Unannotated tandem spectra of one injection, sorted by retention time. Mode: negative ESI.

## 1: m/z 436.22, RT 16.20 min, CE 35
418.19 ... 100
256.13 ... 76
274.14 ... 58
228.17 ... 48
390.05 ... 43
366.78 ... 42
388.99 ... 21
368.90 ... 19
303.10 ... 19
390.99 ... 17
419.24 ... 15
367.94 ... 12
131.99 ... 9
257.21 ... 9
229.13 ... 9
191.04 ... 8
351.01 ... 6
378.51 ... 6
209.99 ... 6
352.89 ... 5
273.42 ... 5
416.73 ... 4
349.08 ... 4
372.20 ... 4
376.88 ... 4
346.09 ... 3
316.30 ... 3
219.04 ... 3
275.27 ... 3
216.08 ... 3
157.99 ... 3

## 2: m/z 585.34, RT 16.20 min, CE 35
367.12 ... 100
409.09 ... 37
368.25 ... 25
423.06 ... 17
538.79 ... 12
539.70 ... 12
410.09 ... 8
235.07 ... 7
214.93 ... 7
405.12 ... 6
420.97 ... 6
537.76 ... 6
516.92 ... 5
349.19 ... 4
487.08 ... 4
449.84 ... 4
360.68 ... 3
217.10 ... 3
424.16 ... 3

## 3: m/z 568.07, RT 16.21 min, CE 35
347.85 ... 100
206.95 ... 24
304.12 ... 21
521.98 ... 16
521.12 ... 14
500.70 ... 11
520.14 ... 10
322.88 ... 8
523.00 ... 6
499.12 ... 6
218.94 ... 6
386.96 ... 5
511.05 ... 4
487.09 ... 3
484.69 ... 3
348.63 ... 3

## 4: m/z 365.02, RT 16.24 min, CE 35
320.91 ... 100
211.04 ... 63
152.92 ... 62
346.88 ... 36
320.16 ... 18
321.94 ... 15
284.99 ... 12
319.05 ... 5
347.92 ... 5
153.90 ... 5
211.93 ... 5

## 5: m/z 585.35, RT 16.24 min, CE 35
367.16 ... 100
409.18 ... 22
423.03 ... 22
368.18 ... 20
235.14 ... 12
538.77 ... 11
539.82 ... 8
421.15 ... 7
537.76 ... 7
516.75 ... 7
349.25 ... 7
405.08 ... 6
424.18 ... 5
517.73 ... 4
215.07 ... 4
526.14 ... 3
515.75 ... 3
447.82 ... 3
498.73 ... 3

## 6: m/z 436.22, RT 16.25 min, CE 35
418.16 ... 100
228.09 ... 78
390.06 ... 76
366.84 ... 59
274.11 ... 55
256.11 ... 50
388.85 ... 41
368.81 ... 34
391.00 ... 30
419.04 ... 25
303.18 ... 25
350.94 ... 19
392.06 ... 19
191.02 ... 17
229.09 ... 15
353.22 ... 15
352.44 ... 13
275.17 ... 13
367.78 ... 10
345.73 ... 10
272.41 ... 8
398.01 ... 8
159.11 ... 8
372.95 ... 8
300.68 ... 7
230.10 ... 7
348.89 ... 7
328.78 ... 7
210.20 ... 7
420.11 ... 7
316.22 ... 7
393.03 ... 6
131.95 ... 6
298.38 ... 5
371.81 ... 5
220.92 ... 5

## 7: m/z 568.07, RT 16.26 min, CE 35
347.82 ... 100
207.01 ... 24
304.07 ... 19
521.86 ... 16
520.98 ... 9
520.10 ... 9
500.73 ... 9
348.94 ... 8
522.84 ... 7
499.56 ... 6
322.70 ... 5
432.74 ... 5
510.03 ... 4
218.87 ... 4
504.33 ... 4
387.11 ... 3
510.77 ... 3

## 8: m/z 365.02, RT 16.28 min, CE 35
320.86 ... 100
210.93 ... 80
346.87 ... 57
153.03 ... 57
321.98 ... 17
320.04 ... 17
285.06 ... 13
347.91 ... 7
211.99 ... 5
153.90 ... 4
306.79 ... 4

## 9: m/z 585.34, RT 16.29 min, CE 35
367.10 ... 100
409.17 ... 22
368.24 ... 20
423.13 ... 14
235.27 ... 10
539.73 ... 9
538.87 ... 8
516.58 ... 8
421.22 ... 7
537.91 ... 6
349.26 ... 5
517.89 ... 4
215.05 ... 4
403.10 ... 4
540.42 ... 3
541.56 ... 3
525.18 ... 3

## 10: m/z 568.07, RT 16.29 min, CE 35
348.00 ... 100
304.09 ... 22
347.38 ... 16
206.97 ... 14
521.89 ... 10
500.76 ... 9
520.99 ... 8
520.20 ... 8
387.08 ... 8
499.89 ... 7
522.87 ... 5
498.59 ... 5
346.08 ... 5
219.10 ... 4
523.88 ... 4
508.86 ... 4

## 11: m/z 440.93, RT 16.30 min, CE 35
218.83 ... 100
220.97 ... 85
372.91 ... 34
219.89 ... 22
395.00 ... 19
394.12 ... 16
286.81 ... 13
160.92 ... 11
405.07 ... 10
288.93 ... 10
395.89 ... 8
162.81 ... 7
403.08 ... 7
373.89 ... 7
396.92 ... 6
221.92 ... 5
243.02 ... 5
304.95 ... 5
356.70 ... 4
303.93 ... 4
392.98 ... 4
354.72 ... 4
422.92 ... 4
397.88 ... 3
287.88 ... 3
233.16 ... 3
371.34 ... 3

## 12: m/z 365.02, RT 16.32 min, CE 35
210.93 ... 100
346.94 ... 92
321.02 ... 81
153.00 ... 47
320.18 ... 25
285.04 ... 24
348.02 ... 12
321.99 ... 10
154.09 ... 5
211.91 ... 5
318.92 ... 4

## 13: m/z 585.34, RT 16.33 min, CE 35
367.22 ... 100
409.22 ... 21
368.28 ... 13
423.17 ... 12
539.76 ... 10
235.20 ... 6
421.09 ... 6
538.75 ... 6
538.14 ... 6
349.15 ... 5
518.81 ... 5
410.22 ... 4
403.03 ... 4
516.89 ... 4
216.93 ... 3
405.01 ... 3

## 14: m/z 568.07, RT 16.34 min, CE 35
347.87 ... 100
207.01 ... 19
521.75 ... 13
304.06 ... 12
500.89 ... 6
348.82 ... 6
522.84 ... 5
219.00 ... 5
498.88 ... 5
484.33 ... 4
324.81 ... 4
520.81 ... 4
322.99 ... 4
523.90 ... 3
387.32 ... 3

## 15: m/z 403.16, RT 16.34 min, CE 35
242.16 ... 100
385.22 ... 47
179.10 ... 42
220.98 ... 33
356.90 ... 31
222.93 ... 29
241.10 ... 29
334.90 ... 24
160.92 ... 24
163.04 ... 18
357.92 ... 16
223.94 ... 12
221.89 ... 12
355.89 ... 11
344.14 ... 11
342.69 ... 10
360.04 ... 9
358.91 ... 8
333.84 ... 8
345.85 ... 7
131.00 ... 7
323.13 ... 7
344.89 ... 7
234.98 ... 7
361.10 ... 6
151.09 ... 6
197.13 ... 6
288.84 ... 6
386.17 ... 6
161.97 ... 5
340.58 ... 5
336.15 ... 5
371.01 ... 5
370.17 ... 5
283.77 ... 4
132.05 ... 4

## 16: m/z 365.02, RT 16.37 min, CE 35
346.95 ... 100
210.93 ... 94
320.96 ... 72
153.01 ... 33
285.07 ... 23
320.10 ... 16
347.90 ... 14
321.99 ... 11
211.95 ... 4
306.83 ... 4
319.03 ... 4

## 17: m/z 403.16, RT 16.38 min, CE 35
242.01 ... 100
385.17 ... 76
161.05 ... 42
162.99 ... 42
179.05 ... 39
220.88 ... 34
241.06 ... 30
357.08 ... 26
221.86 ... 21
334.92 ... 21
222.84 ... 20
234.96 ... 20
361.06 ... 17
386.09 ... 16
344.08 ... 13
197.07 ... 13
357.84 ... 11
343.09 ... 10
130.87 ... 9
356.28 ... 9
144.99 ... 8
333.88 ... 7
223.78 ... 6
344.93 ... 6
142.87 ... 6
365.94 ... 6
362.14 ... 6
359.21 ... 6
205.11 ... 5
322.93 ... 5
345.87 ... 5
284.27 ... 5
359.98 ... 4
383.94 ... 4
180.06 ... 4
313.00 ... 4

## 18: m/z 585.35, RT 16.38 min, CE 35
367.10 ... 100
409.07 ... 21
368.14 ... 15
235.19 ... 14
423.08 ... 13
420.95 ... 11
538.09 ... 8
539.99 ... 7
538.95 ... 6
215.06 ... 5
516.80 ... 5
565.87 ... 4
349.26 ... 4
410.18 ... 4
422.18 ... 3

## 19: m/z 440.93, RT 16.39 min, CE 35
218.87 ... 100
220.89 ... 79
372.73 ... 18
220.14 ... 17
403.14 ... 12
394.34 ... 11
286.87 ... 10
288.91 ... 10
422.65 ... 10
396.71 ... 9
395.16 ... 9
160.98 ... 8
404.09 ... 8
393.36 ... 7
162.93 ... 7
405.11 ... 7
373.65 ... 6
356.74 ... 5
221.95 ... 5
395.91 ... 5
424.00 ... 4
371.66 ... 3
370.88 ... 3

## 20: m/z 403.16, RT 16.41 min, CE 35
242.10 ... 100
385.21 ... 67
179.09 ... 62
162.95 ... 47
222.97 ... 42
241.04 ... 41
357.00 ... 38
160.94 ... 35
221.04 ... 33
386.17 ... 28
361.08 ... 18
235.03 ... 16
130.90 ... 15
357.80 ... 15
384.53 ... 14
197.10 ... 13
342.97 ... 13
334.84 ... 11
221.99 ... 10
223.87 ... 9
323.16 ... 8
333.87 ... 8
159.06 ... 8
145.13 ... 7
146.97 ... 7
143.02 ... 7
358.60 ... 7
335.76 ... 6
362.04 ... 6
365.93 ... 6
175.16 ... 6
119.10 ... 6
345.83 ... 6
180.15 ... 6
344.14 ... 5
204.90 ... 5

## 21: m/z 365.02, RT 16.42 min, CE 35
346.93 ... 100
210.92 ... 83
320.86 ... 54
284.96 ... 19
153.02 ... 18
347.98 ... 13
319.86 ... 12
321.95 ... 7
318.87 ... 4
211.98 ... 4
286.12 ... 4

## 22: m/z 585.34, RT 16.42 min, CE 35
367.15 ... 100
409.17 ... 23
368.27 ... 18
538.91 ... 17
423.15 ... 13
235.22 ... 11
539.73 ... 10
537.81 ... 8
516.85 ... 6
410.22 ... 6
540.86 ... 5
515.90 ... 4
217.13 ... 4
349.19 ... 4
541.80 ... 3
215.24 ... 3

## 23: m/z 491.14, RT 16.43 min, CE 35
370.90 ... 100
250.95 ... 67
281.04 ... 41
444.80 ... 27
473.00 ... 16
372.05 ... 14
311.09 ... 14
445.85 ... 10
353.10 ... 9
443.99 ... 9
422.81 ... 8
383.06 ... 6
401.07 ... 6
282.06 ... 6
421.79 ... 6
252.01 ... 6
354.92 ... 5
446.78 ... 4
474.08 ... 4

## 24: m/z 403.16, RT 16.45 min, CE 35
385.15 ... 100
242.06 ... 84
179.10 ... 73
161.01 ... 62
163.01 ... 49
241.11 ... 40
220.98 ... 33
356.97 ... 30
130.95 ... 21
222.88 ... 18
361.13 ... 18
386.18 ... 17
343.00 ... 12
142.96 ... 11
145.01 ... 11
334.92 ... 11
197.14 ... 10
344.08 ... 9
149.10 ... 8
234.97 ... 8
180.08 ... 8
358.08 ... 8
359.94 ... 8
335.97 ... 7
223.84 ... 6
164.06 ... 6
221.90 ... 6
236.05 ... 6
324.97 ... 5
358.94 ... 5
158.84 ... 4
345.10 ... 4
365.75 ... 4
119.07 ... 4
161.91 ... 3

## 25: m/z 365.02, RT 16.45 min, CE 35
346.92 ... 100
210.93 ... 73
320.90 ... 52
285.00 ... 18
319.90 ... 16
152.85 ... 16
347.94 ... 13
321.86 ... 9
211.95 ... 5
318.99 ... 5
285.93 ... 4
306.80 ... 3

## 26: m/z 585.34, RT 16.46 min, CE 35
367.13 ... 100
409.15 ... 20
368.21 ... 17
423.08 ... 13
538.03 ... 9
410.22 ... 8
235.06 ... 6
539.00 ... 6
421.15 ... 5
539.90 ... 5
215.06 ... 4
349.08 ... 4
516.77 ... 4
540.92 ... 4
343.11 ... 3
424.02 ... 3

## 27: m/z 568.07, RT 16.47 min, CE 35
347.85 ... 100
207.05 ... 27
521.88 ... 13
522.81 ... 10
500.92 ... 8
304.17 ... 7
523.91 ... 7
520.30 ... 6
218.86 ... 6
348.93 ... 5
364.05 ... 4
521.01 ... 4
510.90 ... 4
323.02 ... 4
498.73 ... 4
524.86 ... 3

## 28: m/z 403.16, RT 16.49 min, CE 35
385.11 ... 100
179.01 ... 68
160.95 ... 57
163.00 ... 52
241.07 ... 39
242.14 ... 35
220.97 ... 29
386.18 ... 20
361.17 ... 18
222.99 ... 18
131.01 ... 15
235.08 ... 10
143.05 ... 8
356.85 ... 7
145.07 ... 7
221.93 ... 7
197.21 ... 7
334.86 ... 6
180.05 ... 6
344.86 ... 6
162.16 ... 6
343.12 ... 5
163.85 ... 5
357.83 ... 5
283.96 ... 5
124.94 ... 4
359.98 ... 4
265.12 ... 4
223.99 ... 4
370.07 ... 4
118.84 ... 4
159.07 ... 4
204.98 ... 4
344.08 ... 3
358.89 ... 3

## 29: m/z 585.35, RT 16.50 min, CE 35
367.10 ... 100
409.22 ... 26
368.24 ... 17
422.99 ... 11
235.13 ... 10
537.79 ... 8
539.95 ... 8
538.79 ... 7
541.57 ... 6
410.15 ... 6
516.97 ... 6
421.09 ... 5
349.14 ... 5
215.14 ... 4
403.23 ... 4
404.94 ... 3

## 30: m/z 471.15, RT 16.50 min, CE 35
425.03 ... 100
425.97 ... 17
403.03 ... 12

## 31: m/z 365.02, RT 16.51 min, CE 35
346.91 ... 100
210.97 ... 79
320.88 ... 66
320.06 ... 28
284.95 ... 24
152.89 ... 18
348.01 ... 14
321.79 ... 14
319.06 ... 8
211.89 ... 7
297.15 ... 4
147.94 ... 3
307.88 ... 3

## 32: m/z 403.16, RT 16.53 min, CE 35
385.12 ... 100
179.10 ... 85
242.12 ... 67
161.01 ... 53
241.08 ... 48
220.96 ... 47
163.06 ... 45
130.93 ... 24
234.95 ... 17
357.01 ... 16
361.10 ... 15
197.04 ... 14
142.94 ... 13
204.99 ... 13
144.98 ... 11
386.17 ... 11
360.16 ... 11
222.79 ... 10
343.67 ... 8
334.93 ... 7
167.11 ... 7
180.09 ... 7
118.96 ... 7
362.13 ... 5
345.12 ... 5
203.89 ... 4
358.96 ... 4
358.04 ... 4
158.95 ... 4
355.72 ... 3
365.87 ... 3
162.03 ... 3
149.08 ... 3

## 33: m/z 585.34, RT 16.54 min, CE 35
367.22 ... 100
409.09 ... 21
368.12 ... 16
538.82 ... 12
537.84 ... 11
235.08 ... 9
539.72 ... 9
423.25 ... 8
215.08 ... 7
540.99 ... 4
516.81 ... 4
403.31 ... 4
421.13 ... 4
541.94 ... 3

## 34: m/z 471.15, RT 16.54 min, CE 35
425.02 ... 100
426.00 ... 20
403.09 ... 9

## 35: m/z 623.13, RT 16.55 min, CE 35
403.14 ... 100
585.27 ... 89
576.79 ... 54
575.88 ... 43
586.29 ... 41
577.60 ... 39
554.07 ... 16
555.11 ... 15
402.07 ... 14
563.95 ... 13
587.49 ... 11
564.69 ... 10
561.24 ... 10
555.89 ... 10
472.16 ... 9
544.98 ... 9
588.44 ... 8
579.28 ... 8
219.00 ... 8
604.02 ... 7
578.25 ... 7
537.53 ... 7
287.10 ... 6
464.00 ... 6
605.64 ... 6
380.22 ... 6
566.54 ... 6
604.83 ... 6
485.83 ... 6
532.90 ... 6
275.09 ... 5
355.42 ... 5
399.81 ... 5
583.60 ... 5
311.01 ... 5
531.84 ... 5

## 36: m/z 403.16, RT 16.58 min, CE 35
385.06 ... 100
178.99 ... 71
161.05 ... 59
242.11 ... 51
241.00 ... 43
163.09 ... 37
220.94 ... 27
386.04 ... 16
222.95 ... 15
197.10 ... 15
357.14 ... 14
361.06 ... 13
334.92 ... 13
180.03 ... 11
145.06 ... 11
365.86 ... 9
130.94 ... 9
343.09 ... 9
344.03 ... 9
234.95 ... 8
334.12 ... 8
358.90 ... 7
205.00 ... 7
162.20 ... 6
164.09 ... 6
356.32 ... 5
358.15 ... 5
326.66 ... 5
223.99 ... 5
147.05 ... 4
344.97 ... 4
221.80 ... 4
119.06 ... 4
313.70 ... 3
364.65 ... 3
362.23 ... 3

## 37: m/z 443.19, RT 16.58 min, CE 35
400.02 ... 100
220.86 ... 92
219.00 ... 33
374.82 ... 25
353.01 ... 15
396.77 ... 12
398.96 ... 11
222.94 ... 10
397.79 ... 10
220.05 ... 9
162.98 ... 9
221.86 ... 8
375.98 ... 8
161.04 ... 8
223.86 ... 8
237.06 ... 8
288.91 ... 8
373.91 ... 7
281.04 ... 6
306.08 ... 6
404.20 ... 5
384.60 ... 5
386.94 ... 5
423.17 ... 5
143.06 ... 4
405.27 ... 4
382.29 ... 3
286.82 ... 3
178.82 ... 3

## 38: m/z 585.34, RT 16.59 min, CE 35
367.09 ... 100
409.16 ... 21
368.23 ... 19
537.98 ... 9
423.09 ... 8
539.76 ... 8
421.14 ... 6
516.75 ... 5
235.15 ... 5
410.06 ... 4
215.20 ... 4
538.88 ... 4
515.57 ... 4
349.27 ... 3

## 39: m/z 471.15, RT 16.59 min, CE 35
425.06 ... 100
426.09 ... 19
403.04 ... 10

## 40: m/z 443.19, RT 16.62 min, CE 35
400.00 ... 100
220.94 ... 95
218.95 ... 58
222.90 ... 32
352.99 ... 30
374.76 ... 30
219.97 ... 30
396.90 ... 27
397.85 ... 22
221.84 ... 22
160.92 ... 20
425.23 ... 17
396.21 ... 12
143.07 ... 12
189.05 ... 12
398.63 ... 11
281.02 ... 11
162.95 ... 11
237.15 ... 9
411.65 ... 7
131.05 ... 7
224.01 ... 7
426.30 ... 7
348.10 ... 7
288.90 ... 6
286.34 ... 6
383.14 ... 6
373.74 ... 6
190.18 ... 6
395.16 ... 6
287.06 ... 6
351.13 ... 5
290.60 ... 5
356.65 ... 5
306.02 ... 5
386.18 ... 4

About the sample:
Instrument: Thermo Scientific LTQ FT
